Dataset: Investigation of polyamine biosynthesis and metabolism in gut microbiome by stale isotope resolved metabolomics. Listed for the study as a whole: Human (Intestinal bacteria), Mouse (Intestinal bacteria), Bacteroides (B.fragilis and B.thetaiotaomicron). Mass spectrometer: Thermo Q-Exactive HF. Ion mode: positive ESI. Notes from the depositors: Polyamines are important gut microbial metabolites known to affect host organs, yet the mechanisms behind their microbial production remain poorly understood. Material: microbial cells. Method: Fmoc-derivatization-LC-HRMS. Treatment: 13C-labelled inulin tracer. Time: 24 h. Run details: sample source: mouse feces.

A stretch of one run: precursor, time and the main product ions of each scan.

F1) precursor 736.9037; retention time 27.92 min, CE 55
582.150 100
408.999 82
240.834 72
589.360 72

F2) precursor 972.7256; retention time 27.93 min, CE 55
851.165 100
776.020 76
77.918 67
84.117 66
188.217 65

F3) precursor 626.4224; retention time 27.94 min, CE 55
471.058 100
277.058 100
213.225 98
353.088 96
81.992 88
352.805 87
276.069 86
78.915 68

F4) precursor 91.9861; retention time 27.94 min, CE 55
85.084 100
89.873 85
56.079 84
62.072 83
58.987 83
90.011 82
50.048 79
50.969 78
55.060 71

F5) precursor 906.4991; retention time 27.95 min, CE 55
689.476 100
289.327 94
159.101 92
155.972 80
73.009 79
122.999 79
245.889 77

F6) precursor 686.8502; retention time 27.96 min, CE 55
513.491 100
268.011 89
168.132 80
58.944 79

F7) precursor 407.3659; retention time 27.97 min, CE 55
271.586 100
284.171 96
280.320 91
115.601 88
243.486 87
63.984 85
78.138 83
196.737 82

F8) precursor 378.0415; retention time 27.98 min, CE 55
372.286 100
92.075 93
79.053 91
72.886 84

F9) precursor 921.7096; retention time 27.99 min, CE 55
889.523 100
408.824 93
217.107 86
235.977 77
65.899 66

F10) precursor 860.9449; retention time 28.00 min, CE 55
252.464 100
76.788 98
400.224 96
79.101 87
74.595 87
283.242 83
95.437 78
60.149 75

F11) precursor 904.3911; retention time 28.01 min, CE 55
132.970 100
67.064 100
251.949 90
274.256 90
248.136 87
206.771 87

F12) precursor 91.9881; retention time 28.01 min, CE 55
83.663 100
62.937 85
62.298 85
66.405 81
55.362 78
51.912 75

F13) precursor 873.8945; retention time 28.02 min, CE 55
367.233 100
598.883 84
453.533 84
237.203 78
571.418 77

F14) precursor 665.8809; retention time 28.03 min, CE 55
606.655 100
596.369 94
86.991 87
81.967 81
80.052 80
62.972 78

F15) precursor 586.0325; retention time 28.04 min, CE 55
125.241 100
79.292 100
94.208 98
82.288 96
249.955 96
121.943 88
57.732 86
51.785 84
55.487 83
51.719 81
57.272 75
53.836 75

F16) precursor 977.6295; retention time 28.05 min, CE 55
962.649 100
501.345 93
444.112 90
458.373 82
750.947 81
408.277 78
98.962 73

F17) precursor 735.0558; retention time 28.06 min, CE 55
272.732 100
303.734 86
584.628 83
55.989 66

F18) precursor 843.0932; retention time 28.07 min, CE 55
614.720 100
682.170 99
126.990 95
285.151 91
86.863 78

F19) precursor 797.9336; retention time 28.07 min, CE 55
735.644 100
183.125 84
150.043 81
109.021 73

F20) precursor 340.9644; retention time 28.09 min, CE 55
120.676 100
258.728 98
284.276 96
163.688 95
68.809 92
90.785 90
220.037 86
74.750 83
104.286 82
85.423 78

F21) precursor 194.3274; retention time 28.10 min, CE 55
184.142 100
63.472 83
51.638 69
51.696 68

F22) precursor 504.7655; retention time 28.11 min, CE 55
235.794 100
340.321 100
384.591 95
104.211 90
59.017 90
77.684 87
297.446 85
65.573 83
67.762 73
53.131 71
55.767 71

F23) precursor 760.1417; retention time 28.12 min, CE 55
460.558 100
696.759 95
318.787 95
87.972 88
104.144 83
323.844 82

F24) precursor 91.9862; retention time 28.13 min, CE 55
63.202 100

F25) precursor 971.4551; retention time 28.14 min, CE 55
238.872 100
363.485 84
215.070 80
123.148 79
80.125 77

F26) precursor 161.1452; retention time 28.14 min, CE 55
73.353 100
60.808 99
107.404 98
111.300 98
61.111 91
54.642 90
55.457 85
73.702 82
50.497 75
51.503 72
52.423 71

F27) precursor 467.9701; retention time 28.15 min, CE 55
424.895 100
180.405 100
174.577 98
57.101 90

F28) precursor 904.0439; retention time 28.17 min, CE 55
652.744 100
591.732 92
376.653 91
194.078 82
746.669 80
680.731 80
451.059 80
124.126 71

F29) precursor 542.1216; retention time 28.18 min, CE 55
509.388 100
358.730 98
70.104 90
120.132 87
198.911 84
90.939 81

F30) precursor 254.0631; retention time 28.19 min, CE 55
112.029 100
79.450 93
232.449 91
51.920 90
73.241 86
60.467 82
61.657 82
59.765 80
59.270 80

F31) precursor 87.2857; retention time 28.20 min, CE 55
60.272 100
80.697 96
81.270 93
74.530 90
57.353 88
56.986 88
58.859 86

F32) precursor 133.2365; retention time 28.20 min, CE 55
120.794 100
65.022 93
83.669 93
71.579 91
65.990 89
52.168 89

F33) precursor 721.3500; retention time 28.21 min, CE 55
664.809 100
132.110 84
256.202 76
69.039 70
96.104 70
151.174 69

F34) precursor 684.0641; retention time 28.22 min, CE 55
80.692 100
406.245 100
53.923 82

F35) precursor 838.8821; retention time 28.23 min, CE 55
200.847 100
580.961 89
276.928 85
376.707 82
531.473 81
496.874 81

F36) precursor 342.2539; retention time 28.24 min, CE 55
319.424 100
315.205 98
253.133 96
221.150 94
59.423 86
76.833 86
66.662 84

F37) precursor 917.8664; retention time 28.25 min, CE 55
533.833 100
532.720 86
162.277 85
327.490 84
212.439 82
184.465 82
76.672 78
154.232 77
75.423 75
84.717 75
68.510 74
66.460 71
68.687 68

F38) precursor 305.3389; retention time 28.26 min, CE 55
113.296 100
88.457 95
115.177 93
140.853 87
158.699 86
60.241 82
79.461 81
65.817 77
98.935 75
53.421 72
55.299 70
87.171 69

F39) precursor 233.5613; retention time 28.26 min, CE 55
77.096 100
83.772 93
74.986 86
102.742 79
119.144 77
132.248 72
63.363 68

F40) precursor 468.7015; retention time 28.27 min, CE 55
305.953 100
200.074 92
98.096 90
278.994 86
80.909 83
88.119 82

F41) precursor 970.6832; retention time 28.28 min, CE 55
505.115 100
524.729 98
162.077 96
81.026 85

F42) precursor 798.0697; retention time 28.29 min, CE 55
750.444 100
473.016 96
225.948 87
97.091 81
58.996 75
69.007 74
84.076 73
209.031 72
71.072 66

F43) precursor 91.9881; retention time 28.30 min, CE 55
54.821 100
82.726 96
53.477 84

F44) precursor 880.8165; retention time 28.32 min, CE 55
504.204 100
611.801 93
329.053 92
269.802 89
260.801 88
402.213 88
69.908 68

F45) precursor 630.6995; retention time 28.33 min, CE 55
273.499 100
62.354 90
55.899 89
68.530 85
50.440 81
58.077 79

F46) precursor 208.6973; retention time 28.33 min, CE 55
90.166 100
144.379 95
81.775 95
153.782 94
187.287 94
161.489 93
81.781 91
58.710 83
156.015 82
191.824 79
125.970 79
79.747 74
51.542 71

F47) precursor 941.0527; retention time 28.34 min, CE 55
478.333 100
162.569 96
252.592 94
162.554 92
205.492 91

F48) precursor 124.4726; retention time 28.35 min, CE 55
71.845 100
76.686 94
70.164 76
56.241 75
61.739 72

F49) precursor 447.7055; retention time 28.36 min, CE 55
354.190 100
217.700 81

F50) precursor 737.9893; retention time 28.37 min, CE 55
708.576 100
73.268 93
228.434 92
132.655 88
122.448 84
76.445 84
230.034 82
137.861 78
112.239 76
77.593 75
51.375 70

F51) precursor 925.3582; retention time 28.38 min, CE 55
200.812 100
656.824 93
148.128 82
79.940 80
76.095 79
95.879 79

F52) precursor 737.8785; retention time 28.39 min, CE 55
636.289 100
655.098 91
371.655 91
368.869 91
78.084 85
245.812 82

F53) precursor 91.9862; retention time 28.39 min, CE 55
76.665 100
69.250 95
67.523 94
58.101 82
70.080 82
50.964 81
54.043 80

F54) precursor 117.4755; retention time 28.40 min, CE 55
92.436 100
71.165 96
102.718 95
94.273 89
63.878 78

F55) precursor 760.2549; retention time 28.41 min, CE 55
61.283 100
97.665 100
458.772 98
306.072 93
145.761 92
194.315 89
102.338 85
107.585 78

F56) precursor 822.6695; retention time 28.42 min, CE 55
195.445 100
92.135 91
209.868 80
104.240 74
59.823 68
74.026 68

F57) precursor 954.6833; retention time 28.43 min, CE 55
894.284 100
287.868 75
307.335 74

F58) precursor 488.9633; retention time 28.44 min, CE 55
161.098 100
265.707 96
69.982 94
418.311 94
72.875 86
180.004 86
98.061 84

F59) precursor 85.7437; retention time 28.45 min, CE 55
58.094 100
60.079 100
60.557 96

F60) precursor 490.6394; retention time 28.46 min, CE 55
63.738 100
202.053 94
54.213 93
280.705 92
75.307 90
135.959 84
58.152 82

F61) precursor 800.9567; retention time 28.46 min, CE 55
504.708 100
376.083 98
416.043 95
441.042 92
162.194 83
73.002 77

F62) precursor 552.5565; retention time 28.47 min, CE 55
104.124 100
103.029 91
53.076 81
272.102 78
143.991 77

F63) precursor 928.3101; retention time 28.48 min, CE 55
874.466 100
922.817 99
631.734 96
100.905 72

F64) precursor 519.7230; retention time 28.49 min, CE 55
464.415 100
182.888 89
175.967 86
65.975 85
117.992 85

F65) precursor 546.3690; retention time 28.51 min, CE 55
53.905 100
353.004 97
250.122 96
187.092 90
317.049 85
173.074 84
231.023 82

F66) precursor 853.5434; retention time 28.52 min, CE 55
91.987 100
123.372 98
84.741 97
179.768 97
453.432 96
95.140 96
73.406 93
122.767 93
176.210 86

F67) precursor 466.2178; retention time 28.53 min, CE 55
59.044 100
76.195 98
50.633 85

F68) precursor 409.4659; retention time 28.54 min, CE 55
65.847 100
168.725 94
83.230 93
165.254 92
144.270 83
73.677 82
114.208 80
71.165 79
118.168 70
58.735 69

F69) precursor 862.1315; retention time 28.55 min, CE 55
603.668 100
668.108 85
579.910 82
256.193 81
66.965 81
67.036 69

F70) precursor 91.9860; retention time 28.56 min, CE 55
86.385 100
63.114 86
69.850 74
67.423 74

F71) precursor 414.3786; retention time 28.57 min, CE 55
219.802 100
121.112 95
172.183 89
74.954 80
60.071 79

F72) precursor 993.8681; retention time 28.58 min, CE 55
187.201 100
937.763 98
622.305 94
265.008 94
863.555 89
102.084 74

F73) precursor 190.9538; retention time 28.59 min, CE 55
79.435 100
65.987 88
106.566 87

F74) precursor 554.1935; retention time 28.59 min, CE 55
114.122 100
221.318 93
195.057 89
88.585 88
86.196 87
71.030 85

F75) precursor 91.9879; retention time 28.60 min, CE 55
78.993 100
62.660 94

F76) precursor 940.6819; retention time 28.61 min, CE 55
537.296 100
209.171 81
117.842 71
396.661 71
144.050 70
119.945 67
80.097 61

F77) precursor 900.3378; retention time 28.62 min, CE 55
772.519 100
743.542 96
210.113 92
209.058 90
400.117 86
193.894 78

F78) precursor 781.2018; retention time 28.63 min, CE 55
545.083 100
70.024 99
705.989 99
309.829 89
305.913 88
236.794 85
91.056 84

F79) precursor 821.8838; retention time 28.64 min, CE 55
222.127 100
63.765 96
78.913 90
110.456 80
152.938 79
72.491 77

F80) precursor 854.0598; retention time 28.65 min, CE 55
427.132 100
245.447 99
131.663 97
241.825 93
82.322 85
61.195 81
68.848 70

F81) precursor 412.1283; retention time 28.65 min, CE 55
342.241 100
177.871 96
94.988 78
90.070 70

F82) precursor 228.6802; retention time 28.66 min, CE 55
52.336 100
74.689 86
58.006 75

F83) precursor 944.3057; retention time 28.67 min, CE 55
430.096 100
893.712 80
698.892 72
401.386 71
565.530 69
160.197 69
179.872 68
536.660 65
94.997 64

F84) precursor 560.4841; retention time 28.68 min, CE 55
201.950 100
99.031 97
189.539 86
211.691 85
54.047 71
61.485 70

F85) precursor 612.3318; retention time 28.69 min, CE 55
507.085 100
197.688 96
109.086 84
230.411 80
54.084 70
55.877 66

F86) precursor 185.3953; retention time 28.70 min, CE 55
83.646 100

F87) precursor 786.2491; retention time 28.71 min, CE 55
139.934 100
295.243 92
378.369 91
378.746 82

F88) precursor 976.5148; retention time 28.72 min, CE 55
832.873 100
502.877 98
632.863 97
183.911 85

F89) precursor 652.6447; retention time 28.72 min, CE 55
190.428 100
188.645 97
133.865 89
390.622 85
159.585 81
211.989 71
125.025 69
81.204 66
50.094 51

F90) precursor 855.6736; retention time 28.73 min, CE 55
791.041 100
285.605 96
188.508 91
91.989 77

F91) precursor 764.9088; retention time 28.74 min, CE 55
163.159 100
105.131 89
114.110 88
456.679 81
374.209 78
86.943 73
